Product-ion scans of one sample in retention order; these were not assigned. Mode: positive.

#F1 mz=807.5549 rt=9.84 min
805.505=100.0 379.319=30.2
465.219=29.5 677.397=28.2
789.522=24.5 803.593=23.8
498.324=23.5 679.407=23.0
719.429=22.5 789.480=21.8
805.635=21.8 720.429=18.3
607.333=17.6 522.591=17.1
243.094=16.3 595.337=16.3
670.383=16.3 760.473=16.1
377.304=15.6 804.527=15.6
609.347=15.1 483.269=14.8
230.148=14.6 511.285=14.6
149.027=14.4 537.301=14.4
706.433=14.4 567.311=13.9
678.418=13.6 351.253=13.4
752.769=13.1 184.067=12.9
581.325=12.9 643.454=12.9
805.597=12.9 184.032=12.6

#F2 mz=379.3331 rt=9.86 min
377.304=100.0 238.806=29.7
158.964=29.2 226.950=27.4
275.279=26.4 377.184=26.4
149.053=25.9 236.983=24.0
197.125=23.6 231.152=22.6
308.889=22.6 313.141=21.7
319.216=21.7 313.185=21.2
314.853=21.2 365.324=21.2
314.197=20.7 322.335=20.3
359.217=20.3 264.929=19.8
133.102=19.3 261.030=19.3
319.255=19.3 361.730=19.3
178.964=18.9 253.094=18.9
282.003=18.9 338.077=18.9
216.138=18.4 341.254=18.4
349.227=18.4 160.965=17.9
176.965=17.9 278.013=17.9
279.182=17.9 289.140=17.9

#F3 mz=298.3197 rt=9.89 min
184.889=100.0 184.173=75.0
213.018=66.7 252.867=60.0
278.226=60.0 134.881=58.3

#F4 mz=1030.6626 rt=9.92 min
522.598=100.0 226.946=79.6
430.913=75.0 729.262=67.0
523.601=65.9 893.877=59.1
660.618=55.7 527.332=53.4
350.109=52.3 876.703=52.3
425.128=51.1 314.889=47.7
826.726=47.7 976.400=47.7
990.563=47.7 477.211=46.6
244.916=45.5 618.850=45.5
445.142=44.3 923.224=44.3
973.268=44.3 283.020=43.2
758.476=43.2 1027.718=43.2
497.350=42.0 499.345=42.0
1025.672=42.0 494.568=40.9
566.887=40.9 609.238=40.9
787.185=40.9 564.445=39.8
989.467=39.8

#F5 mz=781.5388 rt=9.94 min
693.418=100.0 497.319=48.2
158.961=33.3 694.409=31.5
313.278=27.9 430.908=22.5
111.120=21.8 665.410=21.8
711.270=21.0 321.242=19.9
381.161=19.9 541.322=19.9
516.301=19.2 779.563=19.2
341.265=18.8 416.159=18.8
419.322=18.8 693.526=18.8
343.130=18.5 651.368=18.5
253.158=18.1 456.845=18.1
554.286=18.1 675.375=17.8
409.172=17.4 437.186=17.4
581.226=17.4 475.321=17.0
698.446=17.0 601.529=16.7
652.385=16.7 763.476=16.7
277.137=16.3 569.326=16.3
598.360=16.3 145.066=16.0

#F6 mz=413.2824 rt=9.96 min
411.472=100.0 410.473=79.6
411.311=20.6 411.348=19.1
168.067=18.2 372.165=17.1
397.348=17.1 378.380=15.2
207.204=13.7 121.104=13.2
136.109=12.6 411.189=12.6
411.269=11.9 371.159=11.7
396.418=11.7 136.053=11.5
355.803=11.5 239.034=11.3
403.255=10.8 276.326=10.6
286.859=10.6 411.147=10.4
122.102=10.2 123.118=10.2
134.096=10.2 371.339=10.2
390.736=10.2 396.707=10.2
219.050=10.0 395.353=10.0
199.156=9.8 323.218=9.8
355.135=9.5 369.353=9.5
196.017=8.9 313.248=8.9

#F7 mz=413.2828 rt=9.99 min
410.470=100.0 411.473=96.3
411.336=26.6 411.308=22.5
371.164=15.5 397.342=14.5
394.402=14.0 380.333=13.8
95.050=13.0 202.074=12.7
372.168=12.5 393.361=12.5
301.214=11.9 292.101=11.7
209.197=11.2 343.194=11.2
230.042=11.0 222.940=10.8
362.692=10.8 397.413=10.4
409.482=10.4 158.966=10.2
172.111=10.2 240.081=10.2
245.153=10.2 392.344=10.2
408.134=10.2 259.139=9.9
245.059=9.5 355.259=9.5
391.236=9.5 173.132=9.3
368.190=9.3 149.126=9.1
174.080=9.1 201.076=9.1

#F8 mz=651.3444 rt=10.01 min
559.270=100.0 634.310=34.2
633.307=27.8 560.273=25.9
587.265=25.9 588.268=19.8
549.289=19.6 649.447=18.7
503.244=17.6 579.292=14.3
226.952=13.7 473.230=13.1
561.283=12.9 578.273=12.7
505.258=12.6 504.237=11.7
550.260=11.6 551.288=11.6
474.237=10.8 605.279=10.4
458.220=10.1 531.256=10.0
606.306=10.0 158.961=9.9
422.250=9.5 606.275=9.0
407.221=8.7 542.216=8.6
628.358=8.6 514.653=8.5
486.214=8.3 608.000=8.2
550.294=8.1 577.281=8.1
512.840=7.9 408.227=7.8

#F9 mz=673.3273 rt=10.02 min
628.247=100.0 609.242=94.4
600.269=87.2 627.249=73.6
226.948=60.8 601.275=60.0
655.281=54.4 555.233=52.8
671.387=52.8 656.312=51.2
633.322=50.4 554.230=49.6
274.022=48.8 538.783=47.2
599.261=47.2 583.263=45.6
306.281=40.0 301.175=39.2
235.127=38.4 265.957=38.4
346.788=37.6 200.951=36.8
401.918=36.0 469.912=36.0
525.291=36.0 629.336=36.0
483.198=35.2 571.288=35.2
446.251=34.4 337.156=33.6
444.072=33.6 529.244=33.6
537.233=33.6 584.293=33.6
585.249=33.6 586.256=33.6

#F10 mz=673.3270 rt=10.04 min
599.258=100.0 627.261=56.7
600.269=36.8 537.223=35.7
671.401=29.5 655.290=28.6
628.267=28.1 539.214=26.3
601.281=25.7 200.956=22.5
538.226=21.1 656.285=19.9
583.274=19.0 555.230=18.1
442.198=17.0 581.249=17.0
609.247=17.0 451.961=16.7
499.148=16.7 556.246=16.1
248.003=15.8 669.949=15.5
565.300=15.2 444.243=14.3
393.140=14.0 419.307=14.0
606.410=13.7 657.288=13.7
576.040=13.5 582.228=13.5
603.265=13.5 561.317=13.2
129.991=12.9 179.182=12.9
279.245=12.9 405.260=12.9

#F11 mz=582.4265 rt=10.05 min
214.989=100.0 430.904=98.2
579.342=98.2 294.949=94.6
125.055=92.8 227.955=89.3
184.890=84.0 201.071=82.2
486.213=82.2 537.520=82.2
540.326=82.2 577.082=82.2
95.083=80.4 142.940=78.6
283.324=78.6 487.275=78.6
580.421=78.6 536.585=76.8
460.229=75.0 513.321=75.0
257.096=73.2 306.898=71.4
537.586=71.4 580.352=71.4
122.095=69.6 382.272=69.6
536.544=69.6 560.238=69.6
128.956=67.9 259.806=67.9
580.299=67.9 145.099=66.1
328.286=66.1 564.462=62.5
580.619=58.9

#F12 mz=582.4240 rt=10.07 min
493.197=100.0 540.390=100.0
143.073=98.2 541.010=96.4
207.207=91.1 307.197=87.5
226.948=80.4 249.186=80.4
512.797=80.4 158.966=76.8
285.273=76.8 513.243=75.0
514.394=71.4 493.715=69.6
514.786=69.6 519.897=66.1
191.080=64.3 198.140=64.3
307.117=64.3 536.567=64.3
579.384=64.3 173.162=62.5
299.147=62.5 379.921=62.5
516.631=62.5 546.473=62.5
548.349=62.5 579.345=60.7

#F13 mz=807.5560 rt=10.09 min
761.471=100.0 226.951=97.8
497.303=91.7 762.466=82.8
681.418=80.6 719.426=78.9
680.432=67.2 721.451=62.2
789.510=61.7 414.263=60.0
789.531=56.7 640.405=56.1
583.344=53.3 682.424=51.1
499.322=48.9 722.503=48.3
493.328=44.5 790.497=43.3
625.396=42.8 371.165=38.4
501.385=37.8 803.464=37.8
551.273=36.7 566.883=36.1
679.442=36.1 430.914=35.6
569.321=35.6 678.375=35.6
475.342=33.9 329.235=33.3
597.362=33.3 611.382=32.8
149.106=32.2 385.186=32.2
805.523=31.7 158.964=31.1

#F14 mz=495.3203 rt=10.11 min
226.952=100.0 414.270=48.0
362.923=42.5 492.551=31.6
474.323=29.5 413.270=28.6
453.778=24.3 242.283=23.4
492.304=23.1

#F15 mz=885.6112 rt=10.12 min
495.299=100.0 413.264=40.8
496.301=34.1 414.267=13.5
494.566=12.8 495.567=10.7
497.305=7.7 496.571=4.9

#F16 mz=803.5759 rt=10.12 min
413.266=100.0 414.269=36.2
301.142=9.0

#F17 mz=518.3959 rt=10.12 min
473.316=100.0 361.190=91.9
305.130=56.4 474.320=43.1
417.253=26.0 270.312=19.3
249.068=12.8 306.125=12.7
362.197=10.7 418.258=8.7
173.060=8.2 226.956=7.8
155.180=7.5 378.287=7.5
363.948=7.4 485.292=7.4
133.100=6.9 314.963=6.8
413.278=6.8 155.014=6.6
488.322=6.6 347.284=6.5
385.889=6.3 419.287=6.3
238.059=6.1 451.367=5.9
515.354=5.9 516.265=5.6
404.235=5.5 193.950=5.3
362.271=5.3 252.316=5.2
275.272=5.2 475.239=5.2
151.848=5.1 226.800=5.1

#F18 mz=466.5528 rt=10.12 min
375.154=100.0 211.131=86.0
403.247=82.5 391.224=80.7
423.020=78.9 463.780=78.9
464.303=78.9 149.026=77.2
377.211=77.2 240.096=75.4
399.233=73.6 307.243=70.1
379.461=70.1 193.116=68.4
315.153=68.4 350.880=68.4
352.720=68.4 259.079=64.9
427.289=64.9 242.294=61.4
463.360=61.4

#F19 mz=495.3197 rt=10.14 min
226.949=100.0 270.317=55.3
415.291=45.3 433.714=34.6
220.945=34.0 492.550=33.3
492.315=32.7 224.202=32.1
216.796=30.8 288.927=30.2
467.151=30.2 158.956=29.6
414.268=29.6 417.195=29.6
381.095=28.3 413.253=28.3
287.140=27.7 357.157=27.1
223.045=26.4 381.064=25.8
243.293=25.2 353.087=25.2
165.100=24.5 199.081=24.5
294.939=24.5 463.767=24.5
362.926=23.9 424.889=23.3
464.037=23.3 493.278=22.6

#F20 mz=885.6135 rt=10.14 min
495.300=100.0 496.301=29.7
413.266=27.4 494.567=26.7
495.568=12.3 497.308=9.4
226.952=6.8 414.266=4.6

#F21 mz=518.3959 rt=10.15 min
473.316=100.0 361.190=85.1
305.128=43.9 474.323=26.2
417.251=22.8 451.375=22.8
270.316=17.9 226.952=16.7
249.071=14.5 306.133=13.8
362.197=13.8 516.365=13.3
515.354=12.9 475.326=12.2
452.375=10.2 347.136=9.1
476.185=9.0 251.091=8.6
249.039=8.2 419.271=8.1
504.481=8.1 237.108=7.9
335.120=7.9 250.070=7.5
337.847=7.5 353.327=7.5
515.524=7.5 173.037=7.3
481.804=7.3 486.288=7.3
148.924=7.0 204.976=7.0
294.970=6.8 468.727=6.8
400.148=6.6 416.955=6.6

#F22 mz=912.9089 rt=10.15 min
522.595=100.0 523.599=28.2
524.601=13.1 451.377=5.0

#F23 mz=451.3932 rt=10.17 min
413.267=100.0 393.235=15.6
134.858=12.3 271.278=12.1
413.346=11.4 125.100=10.7
413.217=10.7 187.041=10.1
379.829=10.1 271.209=9.9
317.168=9.9 372.042=9.9
326.094=9.2 288.135=8.8
371.156=8.8 306.884=8.6
449.174=8.3 121.094=8.1
341.239=8.1 449.352=8.1
414.273=7.9 303.224=7.7
338.334=7.7 341.122=7.7

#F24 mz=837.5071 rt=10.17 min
769.488=100.0 413.264=61.1
770.488=45.3 451.375=36.3
491.258=29.5 771.489=25.0
226.951=24.5 452.379=13.3
634.872=12.0 184.070=11.0
430.915=9.7 791.537=8.2
833.554=8.2 566.889=7.6
577.427=7.3 447.317=7.2
298.205=7.1 466.549=7.1
502.337=7.1 270.979=6.6
497.296=6.4 449.326=6.3
787.499=6.3 211.096=6.2
299.072=6.2 611.475=6.2
524.326=6.1 446.070=5.9
702.874=5.9 314.832=5.8
771.389=5.8 834.670=5.8
835.552=5.8 581.408=5.7
265.970=5.6 402.153=5.6

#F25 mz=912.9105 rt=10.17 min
522.595=100.0 523.601=48.9
524.605=11.8 770.503=8.3
226.947=7.3 769.489=7.1
506.226=6.5 349.112=6.4
490.356=6.4 333.166=6.1
371.888=6.0 851.562=6.0
911.072=6.0 167.067=5.8
494.119=5.8 263.855=5.7
395.266=5.7 317.281=5.6
771.920=5.5 809.521=5.5
410.478=5.4 848.487=5.4
870.508=5.4 910.652=5.2
137.142=5.1 242.925=5.1
638.421=5.1 838.884=5.0
221.016=4.9 413.196=4.9
413.273=4.9 488.344=4.9
504.065=4.9 707.301=4.9
516.365=4.8 686.411=4.8

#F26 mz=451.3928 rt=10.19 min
413.262=100.0 413.344=56.1
414.269=54.5 449.366=53.7
320.862=49.6 449.320=48.8
233.092=47.2 375.289=45.5
335.867=43.9 418.236=43.1
173.110=41.5 294.146=40.6
382.300=39.8 118.942=39.0
127.145=39.0 393.156=39.0
385.200=38.2 270.852=37.4
321.053=35.8 393.347=35.8
216.237=34.9 227.949=34.9
281.238=34.9 375.189=34.9
389.102=33.3 352.822=32.5
419.654=32.5 432.455=32.5
449.260=32.5 368.786=31.7
449.148=30.9 149.131=30.1
308.270=30.1 393.729=30.1
412.295=30.1 448.807=30.1

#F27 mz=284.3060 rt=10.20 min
129.989=100.0 267.285=96.3
212.899=87.0 266.288=85.2
270.040=83.3 230.876=81.5
231.884=79.6 242.242=75.9
151.160=72.2 196.972=72.2
226.245=72.2 115.959=70.3
243.887=68.5 194.918=66.6
237.225=66.6

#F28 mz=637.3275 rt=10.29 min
430.912=100.0 362.927=67.2
226.951=45.5 158.965=35.3
635.395=31.0 164.919=30.5
578.287=24.2 499.911=21.6
571.313=20.9 411.360=20.1
579.285=19.3 477.232=17.8
294.933=17.0 486.147=16.8
463.204=16.5 164.944=16.3
580.284=15.0 449.230=14.5
621.531=14.5 498.894=14.0
267.195=13.5 421.246=13.5
526.808=13.2 634.460=13.2
433.996=13.0 505.062=13.0
599.895=13.0 623.393=13.0
189.157=12.7 363.919=12.7
231.088=12.5 283.214=12.5
283.262=12.5 317.287=12.5
635.494=12.5 364.916=12.0

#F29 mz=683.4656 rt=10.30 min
681.330=100.0 580.304=87.0
594.315=23.6 565.288=23.2
327.175=22.9 493.259=22.5
579.289=22.2 547.269=21.5
386.102=20.1 575.253=20.1
181.176=19.7 503.239=19.7
574.384=18.7 368.385=18.3
242.899=17.6 393.353=17.6
454.194=17.6 90.981=17.3
278.155=16.9 494.255=16.9
577.272=16.9 416.236=16.5
475.212=16.5 489.303=16.2
175.074=15.8 205.073=15.8
593.302=15.8 615.448=15.8
677.440=15.8 287.133=15.5
425.669=15.5 307.139=15.1
462.705=15.1 133.082=14.8
405.108=14.8 517.849=14.8

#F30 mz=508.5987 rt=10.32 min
506.579=100.0 467.348=89.4
427.274=87.0 288.933=68.2
411.361=67.1 402.117=58.8
256.259=56.5 217.104=55.3
270.308=55.3 491.410=55.3
263.138=54.1 332.886=54.1
445.361=54.1 341.349=51.7
142.936=50.6 220.936=50.6
287.150=50.6 297.154=50.6
374.865=50.6 454.771=50.6
159.062=49.4 165.092=49.4
399.177=49.4 269.304=47.0
284.282=47.0 306.891=47.0
395.175=47.0 428.866=47.0
443.258=47.0 493.552=47.0
226.954=45.9 505.331=45.9
465.170=44.7 216.067=43.5
264.052=43.5 412.274=43.5

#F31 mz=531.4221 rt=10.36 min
226.949=100.0 529.391=57.0
529.318=45.3 228.948=36.3
158.967=25.8 528.553=25.8
470.361=25.4 528.411=24.2
252.047=22.7 362.931=22.3
529.360=21.9 430.917=20.7
144.080=20.3 194.080=19.9
347.125=18.8 451.809=18.8
528.294=18.8 529.805=18.8
184.891=18.4 477.658=18.4
498.321=18.4 213.050=18.0
277.214=17.6 363.792=17.6
255.042=17.2 513.150=17.2
119.081=16.8 232.852=16.8
515.792=16.4 244.045=16.0
411.370=16.0 453.773=16.0

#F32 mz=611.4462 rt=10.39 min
572.301=100.0 474.941=86.9
571.301=81.3 142.937=76.6
362.924=74.8 609.439=73.8
609.396=70.1 226.950=67.3
609.365=67.3 541.822=64.5
336.928=60.8 193.086=59.8
573.303=58.0 608.656=56.1
429.291=55.2 239.961=52.3
600.447=50.5 444.366=49.5
173.157=48.6 337.928=48.6
404.933=47.7 508.553=47.7
600.935=47.7 609.940=47.7
524.858=46.7 243.182=44.8
331.247=44.8 576.372=43.9
265.202=42.1 265.962=42.1
200.953=41.1 345.233=41.1
609.666=41.1 145.100=40.2
158.964=40.2 608.933=40.2

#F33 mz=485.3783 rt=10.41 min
482.563=100.0 441.293=60.3
483.375=57.2 317.132=51.6
482.521=49.2 172.119=46.0
378.071=40.5 215.161=39.7
432.368=39.7 483.269=38.9
242.924=38.1 215.202=36.5
226.953=36.5 359.221=36.5
416.850=36.5 243.122=34.9
345.244=34.9 442.306=34.9
427.272=34.1 451.231=34.1
373.106=33.3 482.823=33.3
420.005=32.6 352.904=31.8
483.312=31.8 317.877=30.9
442.132=30.9 374.885=30.1
380.408=30.1 482.265=30.1

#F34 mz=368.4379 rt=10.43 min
121.099=100.0 242.050=95.0
190.905=90.0 288.122=86.7
329.232=86.7 245.983=71.7
184.893=68.3 326.346=68.3
177.153=61.7 252.875=61.7
274.183=61.7 324.314=61.7

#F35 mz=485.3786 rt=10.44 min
483.309=100.0 482.259=90.3
482.558=79.7 483.369=60.2
441.295=57.5 443.294=56.6
474.805=55.8 226.950=52.2
243.085=51.3 149.136=50.5
206.201=50.5 420.875=49.5
401.691=48.7 211.047=47.8
461.277=46.9 373.214=45.1
483.556=45.1 482.795=44.2
172.119=43.4 284.834=43.4
404.933=43.4 273.252=42.5
442.299=42.5 148.044=41.6
290.085=39.8 483.415=39.8
197.970=38.9 371.175=38.1
305.940=36.3 438.382=36.3
455.209=36.3 483.208=36.3
267.170=34.5 420.789=34.5
423.435=34.5 479.305=34.5

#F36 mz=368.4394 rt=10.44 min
183.032=100.0 301.179=100.0
252.870=94.0 301.870=90.0
183.951=88.0 329.168=76.0
316.169=74.0 187.061=72.0
302.182=72.0 366.379=70.0
184.890=62.0

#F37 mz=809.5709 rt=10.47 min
721.449=100.0 497.309=59.5
301.084=56.8 807.527=54.2
791.540=47.4 722.455=43.2
570.339=41.6 226.950=41.1
383.158=40.0 362.924=36.8
553.302=35.8 498.299=33.7
639.403=32.6 792.526=32.6
583.341=31.1 738.547=30.5
289.140=28.9 538.807=28.9
379.920=27.9 247.124=27.4
442.865=27.4 797.692=27.4
536.301=26.8 565.283=26.8
335.016=26.3 514.304=26.3
523.309=26.3 540.323=25.8
709.454=25.8 317.115=25.3
395.275=25.3 227.058=24.7
366.909=24.7 251.120=24.2
129.987=23.7 239.237=23.7

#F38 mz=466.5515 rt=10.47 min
427.292=100.0 464.303=77.9
265.970=61.4 316.711=42.5
446.363=41.7 464.116=39.4
437.217=38.6 428.282=37.8
463.299=37.0 167.029=36.2
278.223=36.2 463.755=36.2
149.022=35.4 341.203=35.4
217.196=33.8 463.367=33.8
447.392=33.1 193.156=32.3
215.144=30.7 391.186=30.7
430.933=30.7 464.270=30.7
463.400=29.9 277.234=28.3
209.026=27.6 366.272=27.6
464.373=27.6 463.265=23.6

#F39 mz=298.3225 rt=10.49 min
184.889=100.0 205.196=94.4
152.006=90.6 167.008=90.6
155.190=84.9 157.063=81.1
172.872=79.2 158.967=71.7
296.189=67.9

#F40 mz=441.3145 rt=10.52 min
439.280=100.0 439.326=82.1
306.889=73.8 173.014=60.7
439.247=60.7 438.236=59.3
226.948=49.6 402.668=44.1
371.161=42.8 316.172=41.4
422.177=41.4 439.355=40.7
308.892=37.9 438.504=37.9
158.956=36.5 336.673=36.5
285.190=35.2 372.771=35.2
185.124=34.5 189.162=34.5
401.263=34.5 208.959=33.8
341.242=33.8 140.153=33.1
159.017=32.4 271.159=31.0
371.320=31.0 372.177=31.0
221.193=30.3 234.050=30.3
399.384=30.3 111.013=29.6
329.167=28.9 377.084=28.9
403.363=28.9 406.218=28.9

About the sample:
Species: Cyanobacteria
Instrument: maXis
Preparation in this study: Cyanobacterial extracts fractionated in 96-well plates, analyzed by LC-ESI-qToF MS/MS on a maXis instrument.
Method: LC-ESI-qToF MS/MS, maXis
Title: Cyanobacteria
Accession: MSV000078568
